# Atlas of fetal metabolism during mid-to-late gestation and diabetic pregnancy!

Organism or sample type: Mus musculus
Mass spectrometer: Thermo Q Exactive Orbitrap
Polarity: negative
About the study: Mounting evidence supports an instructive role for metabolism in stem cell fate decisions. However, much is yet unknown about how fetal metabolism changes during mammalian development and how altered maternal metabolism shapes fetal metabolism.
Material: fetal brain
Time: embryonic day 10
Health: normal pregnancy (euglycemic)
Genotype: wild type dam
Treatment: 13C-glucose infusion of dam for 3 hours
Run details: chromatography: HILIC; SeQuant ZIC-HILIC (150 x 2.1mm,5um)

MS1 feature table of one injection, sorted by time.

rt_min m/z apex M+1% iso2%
22.67 350.0196 8.1e3 - -
22.67 214.9100 8.0e3 - -
22.73 179.0550 5.3e4 - -
22.73 106.0397 5.1e4 - -
22.73 109.0394 4.3e4 - -
22.73 262.9076 3.8e4 - -
22.73 306.8968 2.6e4 - -
22.73 136.0503 2.3e4 - -
22.73 305.9939 2.0e4 - -
22.73 148.0504 1.7e4 - -
22.73 110.0346 1.3e4 - -
22.73 166.0606 1.3e4 - -
22.73 132.0553 1.3e4 - -
22.73 97.0394 1.2e4 - -
22.73 371.9650 1.0e4 - -
22.73 123.0551 9.5e3 - -
22.73 411.9574 8.6e3 - -
22.73 304.8600 8.4e3 - -
22.78 182.9880 7.5e4 - -
22.78 272.0184 2.9e4 - -
22.78 94.9688 2.6e4 - -
22.78 377.9822 1.9e4 - -
22.78 124.0391 9.7e3 - -
22.84 290.0288 4.7e4 - -
22.84 195.9049 3.6e4 - -
22.84 117.9273 2.7e4 - -
22.84 182.9968 2.0e4 - -
22.84 316.0441 1.4e4 - -
22.84 520.8085 1.3e4 - -
22.84 234.1493 1.2e4 - -
22.84 142.0860 1.0e4 - -
22.84 285.2702 8.7e3 - -
22.84 148.0603 8.0e3 - -
22.90 314.8855 1.1e5 - -
22.90 235.1207 1.1e5 14 -
22.90 183.0281 9.0e4 - -
22.90 297.1524 8.2e4 17 -
22.90 392.8626 6.4e4 22 -
22.90 292.1915 6.3e4 26 -
22.90 134.9718 4.8e4 - -
